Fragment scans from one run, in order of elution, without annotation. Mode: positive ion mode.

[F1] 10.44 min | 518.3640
517.3637 [1]; 517.3896 [1]; 517.4412 [1]; 518.3431 [100]; 518.4073 [3]; 518.4465 [1]; 518.8448 [58]

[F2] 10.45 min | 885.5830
355.0708 [10]; 575.2656 [39]; 576.2698 [10]; 591.2607 [85]; 592.2659 [31]; 607.2527 [11]; 608.2599 [20]; 609.2704 [100]; 610.2737 [31]; 791.4835 [16]; 869.5535 [48]; 870.5632 [21]

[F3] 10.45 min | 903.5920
520.2470 [14]; 575.2658 [30]; 576.2668 [13]; 593.2379 [17]; 593.2791 [6]; 594.2393 [6]; 605.2391 [15]; 606.2252 [12]; 606.2457 [24]; 606.2852 [34]; 607.2425 [13]; 607.2874 [16]; 609.2350 [7]; 623.2492 [53]; 624.2513 [100]; 625.2606 [66]; 626.2656 [20]; 661.3031 [17]; 662.3054 [7]; 806.5656 [10]; 808.5820 [9]; 871.5373 [7]; 874.5591 [16]; 875.5574 [11]; 885.5505 [21]; 886.5581 [32]; 887.5652 [17]; 888.5590 [7]

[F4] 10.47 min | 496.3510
371.1645 [100]; 455.3117 [84]

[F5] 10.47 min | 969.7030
969.5820 [1]; 969.6689 [100]; 969.7643 [2]

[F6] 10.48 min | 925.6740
924.5304 [1]; 925.5377 [2]; 925.6434 [100]; 925.7337 [3]

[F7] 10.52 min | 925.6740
924.5294 [1]; 925.5027 [1]; 925.5405 [2]; 925.6425 [100]; 925.7336 [3]

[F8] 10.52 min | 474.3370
357.1476 [28]; 363.1711 [100]; 419.2354 [27]

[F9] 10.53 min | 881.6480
881.5250 [1]; 881.6161 [100]; 881.7076 [3]

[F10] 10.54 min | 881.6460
881.5266 [1]; 881.6162 [100]; 881.7070 [3]

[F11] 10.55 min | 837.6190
613.4791 [100]; 614.4828 [38]

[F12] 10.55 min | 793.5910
792.5328 [3]; 793.4767 [2]; 793.5635 [100]; 793.6448 [3]

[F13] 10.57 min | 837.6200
613.4804 [100]; 614.4865 [39]

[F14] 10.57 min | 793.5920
792.5288 [2]; 793.4808 [1]; 793.5648 [100]; 793.6499 [3]

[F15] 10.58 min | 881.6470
605.2418 [100]; 782.5661 [66]; 795.5712 [96]; 796.5707 [50]

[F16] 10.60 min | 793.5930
792.5330 [1]; 793.4781 [1]; 793.5649 [100]; 793.6522 [3]

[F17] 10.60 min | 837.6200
579.2742 [14]; 613.4799 [100]; 614.4850 [32]

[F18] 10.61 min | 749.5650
749.4541 [1]; 749.5381 [100]; 749.6202 [3]

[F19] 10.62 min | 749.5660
749.4594 [1]; 749.5383 [100]; 749.6204 [3]

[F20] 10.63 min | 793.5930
792.4786 [1]; 792.5335 [2]; 792.6126 [1]; 793.4752 [2]; 793.5639 [100]; 793.6465 [2]

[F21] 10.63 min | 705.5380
705.4324 [1]; 705.5120 [100]; 705.5908 [3]

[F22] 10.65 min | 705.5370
705.4369 [1]; 705.5115 [100]; 705.5911 [3]

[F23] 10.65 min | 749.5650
576.5059 [100]

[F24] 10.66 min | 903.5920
520.2443 [25]; 521.2498 [9]; 575.2659 [54]; 576.2678 [21]; 593.2386 [16]; 593.2776 [7]; 605.2396 [19]; 606.2347 [24]; 606.2800 [66]; 607.2437 [20]; 607.2877 [25]; 623.2496 [57]; 624.2518 [100]; 625.2600 [64]; 626.2662 [15]; 661.2997 [31]; 662.3065 [15]; 869.5588 [10]; 874.5526 [17]; 875.5583 [8]; 885.5529 [31]; 886.5559 [57]; 887.5560 [30]

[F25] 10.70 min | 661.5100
551.3302 [61]; 607.3910 [100]; 608.3947 [29]

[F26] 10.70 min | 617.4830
617.3805 [1]; 617.4604 [100]; 617.5331 [3]

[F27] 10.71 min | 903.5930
515.2429 [9]; 520.2488 [27]; 521.2510 [8]; 575.2638 [70]; 576.2682 [29]; 591.2593 [9]; 593.2405 [21]; 593.2774 [10]; 605.2370 [19]; 606.2402 [37]; 606.2827 [82]; 607.2463 [19]; 607.2869 [32]; 623.2482 [49]; 624.2521 [100]; 625.2603 [79]; 626.2681 [22]; 661.3010 [42]; 662.3028 [17]; 821.5891 [8]; 869.5588 [10]; 871.5450 [9]; 874.5532 [14]; 885.5497 [35]; 886.5571 [61]; 887.5575 [39]; 888.5585 [12]

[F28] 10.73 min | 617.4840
616.4547 [1]; 617.3642 [1]; 617.3834 [1]; 617.4611 [100]; 617.5379 [3]; 617.5938 [1]

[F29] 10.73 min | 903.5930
515.2458 [11]; 520.2465 [34]; 521.2488 [14]; 575.2671 [75]; 576.2694 [32]; 593.2339 [15]; 593.2722 [22]; 605.2419 [24]; 606.2364 [31]; 606.2828 [100]; 607.2465 [20]; 607.2867 [41]; 623.2503 [56]; 624.2540 [91]; 625.2614 [71]; 626.2648 [30]; 661.3040 [44]; 662.3068 [16]; 869.5547 [11]; 871.5471 [13]; 874.5552 [13]; 875.5645 [9]; 885.5529 [40]; 886.5563 [79]; 887.5623 [49]

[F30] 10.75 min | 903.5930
520.2476 [41]; 521.2510 [15]; 575.2658 [95]; 576.2693 [37]; 591.2586 [10]; 593.2416 [19]; 593.2787 [10]; 594.2448 [10]; 605.2412 [25]; 606.2369 [35]; 606.2820 [100]; 607.2438 [21]; 607.2857 [43]; 623.2481 [49]; 624.2524 [99]; 625.2604 [89]; 626.2675 [26]; 661.3020 [47]; 662.3059 [18]; 869.5580 [12]; 870.5625 [10]; 871.5411 [12]; 874.5486 [12]; 875.5587 [11]; 885.5495 [45]; 886.5566 [84]; 887.5643 [48]; 888.5652 [17]

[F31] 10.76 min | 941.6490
940.6068 [1]; 940.7783 [1]; 941.5157 [2]; 941.6169 [100]; 941.7108 [2]; 941.7766 [1]

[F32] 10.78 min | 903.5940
515.2438 [11]; 520.2473 [34]; 521.2516 [12]; 575.2657 [83]; 576.2676 [37]; 593.2403 [24]; 593.2770 [11]; 605.2411 [23]; 606.2371 [32]; 606.2827 [100]; 607.2424 [17]; 607.2833 [40]; 608.2910 [11]; 623.2491 [39]; 624.2527 [84]; 625.2614 [73]; 626.2694 [25]; 627.2630 [10]; 661.3008 [50]; 662.3040 [22]; 869.5569 [13]; 870.5588 [11]; 871.5503 [13]; 874.5541 [12]; 885.5528 [50]; 886.5581 [79]; 887.5612 [51]; 888.5688 [17]

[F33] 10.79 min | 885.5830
173.1558 [15]; 355.0705 [12]; 429.0888 [18]; 575.2661 [55]; 576.2676 [19]; 591.2601 [85]; 592.2616 [35]; 607.2549 [13]; 608.2574 [18]; 609.2698 [100]; 610.2751 [31]; 869.5569 [50]; 870.5579 [27]

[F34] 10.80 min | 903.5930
515.2458 [11]; 520.2463 [37]; 521.2504 [13]; 575.2666 [92]; 576.2687 [43]; 591.2593 [11]; 593.2408 [23]; 605.2455 [30]; 606.2374 [34]; 606.2813 [100]; 607.2426 [22]; 607.2883 [42]; 623.2500 [44]; 624.2539 [87]; 625.2621 [78]; 626.2645 [23]; 661.3011 [51]; 662.3044 [25]; 869.5549 [15]; 870.5574 [15]; 871.5575 [15]; 874.5544 [11]; 885.5530 [49]; 886.5571 [85]; 887.5597 [45]; 888.5687 [13]

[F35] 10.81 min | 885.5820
173.1544 [14]; 355.0705 [17]; 429.0903 [16]; 531.2382 [7]; 547.2697 [7]; 575.2653 [48]; 576.2697 [20]; 591.2623 [94]; 592.2615 [35]; 593.2692 [7]; 607.2521 [17]; 608.2612 [15]; 609.2707 [100]; 610.2753 [32]; 869.5530 [51]; 870.5612 [29]

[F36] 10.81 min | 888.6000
173.1543 [19]; 207.0341 [10]; 221.0849 [25]; 281.0510 [23]; 341.0184 [25]; 355.0700 [51]; 356.0699 [17]; 429.0875 [60]; 430.0893 [22]; 431.0855 [9]; 534.9690 [9]; 547.2694 [10]; 575.2652 [48]; 576.2688 [30]; 581.2377 [10]; 591.2599 [83]; 592.2611 [56]; 593.2687 [14]; 608.2653 [13]; 608.9850 [13]; 609.2703 [100]; 610.2737 [63]; 611.2704 [15]; 613.2674 [13]; 697.0599 [14]; 869.5604 [36]; 870.5583 [48]; 871.5626 [18]

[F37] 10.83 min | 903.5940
515.2432 [13]; 520.2465 [35]; 521.2502 [11]; 548.2739 [9]; 575.2654 [95]; 576.2691 [37]; 577.2769 [9]; 593.2357 [14]; 593.2750 [13]; 605.2388 [17]; 606.2382 [26]; 606.2823 [100]; 607.2419 [14]; 607.2842 [41]; 623.2507 [27]; 624.2537 [60]; 625.2628 [62]; 626.2668 [25]; 661.3027 [49]; 662.3054 [23]; 869.5616 [14]; 870.5599 [12]; 871.5396 [12]; 885.5482 [48]; 886.5579 [77]; 887.5629 [47]; 888.5583 [12]

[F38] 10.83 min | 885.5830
115.1128 [10]; 173.1555 [23]; 355.0705 [14]; 429.0896 [17]; 575.2645 [54]; 576.2677 [19]; 591.2611 [89]; 592.2626 [30]; 607.2556 [11]; 608.2610 [16]; 609.2704 [100]; 610.2737 [35]; 869.5548 [55]; 870.5631 [24]

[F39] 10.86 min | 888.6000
115.1129 [14]; 147.0684 [8]; 173.1544 [27]; 221.0850 [29]; 281.0521 [18]; 341.0187 [17]; 355.0700 [44]; 356.0712 [13]; 429.0891 [54]; 430.0886 [22]; 431.0891 [13]; 547.2688 [8]; 575.2650 [46]; 576.2679 [31]; 591.2600 [87]; 592.2614 [47]; 593.2687 [14]; 608.2635 [13]; 608.9847 [8]; 609.2689 [100]; 610.2721 [59]; 611.2743 [16]; 612.2598 [9]; 613.2661 [18]; 697.0587 [11]; 869.5561 [36]; 870.5574 [47]; 871.5594 [17]

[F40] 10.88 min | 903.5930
515.2429 [10]; 520.2452 [32]; 521.2465 [13]; 575.2651 [100]; 576.2689 [41]; 577.2718 [10]; 593.2377 [19]; 593.2769 [12]; 605.2393 [15]; 606.2368 [30]; 606.2811 [81]; 607.2446 [18]; 607.2863 [34]; 623.2509 [25]; 624.2527 [50]; 625.2607 [59]; 626.2662 [25]; 627.2666 [11]; 661.3016 [51]; 662.3058 [24]; 869.5568 [14]; 870.5626 [14]; 871.5505 [14]; 885.5502 [44]; 886.5566 [78]; 887.5584 [35]; 888.5637 [11]

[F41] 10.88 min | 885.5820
115.1119 [9]; 173.1542 [27]; 355.0696 [14]; 429.0881 [18]; 575.2643 [48]; 576.2675 [20]; 591.2604 [91]; 592.2646 [29]; 607.2527 [9]; 608.2617 [15]; 609.2704 [100]; 610.2761 [36]; 869.5560 [48]; 870.5585 [26]

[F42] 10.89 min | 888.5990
59.0486 [11]; 115.1135 [14]; 147.0669 [10]; 173.1549 [34]; 221.0850 [32]; 231.1972 [10]; 281.0511 [24]; 295.1047 [10]; 341.0180 [25]; 355.0703 [63]; 356.0726 [17]; 429.0886 [70]; 430.0900 [24]; 431.0867 [14]; 575.2654 [57]; 576.2687 [36]; 591.2628 [89]; 592.2628 [61]; 593.2689 [19]; 608.2662 [13]; 609.2720 [100]; 610.2731 [70]; 611.2809 [17]; 613.2676 [14]; 697.0570 [13]; 869.5576 [35]; 870.5626 [44]; 871.5712 [16]

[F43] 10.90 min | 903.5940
515.2430 [11]; 520.2446 [30]; 521.2492 [11]; 575.2647 [100]; 576.2695 [47]; 591.2579 [11]; 593.2362 [19]; 593.2762 [14]; 594.2502 [11]; 605.2465 [21]; 606.2351 [21]; 606.2816 [83]; 607.2424 [17]; 607.2855 [32]; 608.2795 [9]; 623.2486 [24]; 624.2529 [48]; 625.2600 [61]; 626.2695 [17]; 661.3005 [56]; 662.3051 [26]; 869.5519 [13]; 870.5596 [13]; 871.5407 [13]; 885.5499 [46]; 886.5578 [69]; 887.5589 [41]; 888.5692 [11]

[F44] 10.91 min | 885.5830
115.1122 [10]; 173.1545 [24]; 355.0721 [14]; 429.0885 [15]; 575.2667 [60]; 576.2689 [19]; 591.2603 [91]; 592.2634 [32]; 607.2547 [12]; 608.2613 [17]; 609.2697 [100]; 610.2718 [31]; 869.5566 [53]; 870.5627 [27]

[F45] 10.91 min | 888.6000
115.1119 [11]; 173.1536 [25]; 221.0844 [35]; 231.1982 [8]; 281.0506 [21]; 341.0173 [22]; 355.0706 [50]; 356.0721 [13]; 429.0880 [57]; 430.0892 [24]; 431.0865 [14]; 534.9697 [10]; 575.2644 [52]; 576.2665 [30]; 577.2739 [8]; 591.2589 [90]; 592.2640 [53]; 593.2694 [12]; 608.2604 [13]; 608.9839 [10]; 609.2692 [100]; 610.2733 [52]; 611.2775 [12]; 613.2678 [13]; 697.0560 [9]; 869.5541 [31]; 870.5579 [37]; 871.5640 [13]

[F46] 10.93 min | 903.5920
515.2452 [14]; 520.2471 [26]; 521.2485 [10]; 575.2664 [100]; 576.2706 [43]; 592.2617 [9]; 593.2333 [19]; 593.2677 [20]; 605.2412 [20]; 606.2363 [25]; 606.2834 [75]; 607.2407 [18]; 607.2853 [34]; 623.2476 [24]; 624.2560 [45]; 625.2629 [58]; 626.2691 [21]; 661.2994 [71]; 662.3049 [31]; 869.5559 [18]; 870.5598 [13]; 871.5544 [14]; 885.5493 [43]; 886.5581 [65]; 887.5594 [37]; 888.5651 [11]

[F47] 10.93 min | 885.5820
173.1546 [19]; 355.0717 [11]; 429.0880 [18]; 575.2642 [56]; 576.2659 [18]; 591.2580 [91]; 592.2609 [28]; 607.2515 [10]; 608.2610 [18]; 609.2703 [100]; 610.2728 [30]; 869.5587 [49]; 870.5601 [28]

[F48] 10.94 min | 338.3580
256.2638 [100]; 257.2671 [19]; 298.3112 [2]

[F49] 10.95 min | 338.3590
256.2643 [100]; 256.3096 [2]; 257.2675 [18]; 298.3115 [2]

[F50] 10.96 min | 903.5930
520.2482 [21]; 521.2507 [8]; 575.2645 [100]; 576.2687 [41]; 577.2714 [11]; 591.2552 [8]; 593.2359 [15]; 593.2701 [10]; 594.2472 [9]; 605.2368 [14]; 606.2385 [27]; 606.2834 [49]; 607.2408 [12]; 607.2853 [27]; 623.2468 [15]; 624.2552 [31]; 625.2613 [52]; 626.2664 [17]; 661.3011 [59]; 662.3051 [25]; 869.5562 [13]; 870.5602 [14]; 871.5453 [12]; 884.5452 [8]; 885.5494 [31]; 886.5570 [52]; 887.5584 [33]; 888.5639 [12]

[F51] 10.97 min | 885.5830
355.0710 [16]; 429.0868 [17]; 575.2638 [59]; 576.2692 [21]; 591.2599 [100]; 592.2634 [31]; 607.2546 [14]; 608.2596 [14]; 609.2709 [96]; 610.2721 [29]; 869.5573 [50]; 870.5609 [30]

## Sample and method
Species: Camellia sinensis
Study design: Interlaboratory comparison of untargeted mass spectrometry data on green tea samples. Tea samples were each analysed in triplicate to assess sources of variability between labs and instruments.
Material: green tea
Title: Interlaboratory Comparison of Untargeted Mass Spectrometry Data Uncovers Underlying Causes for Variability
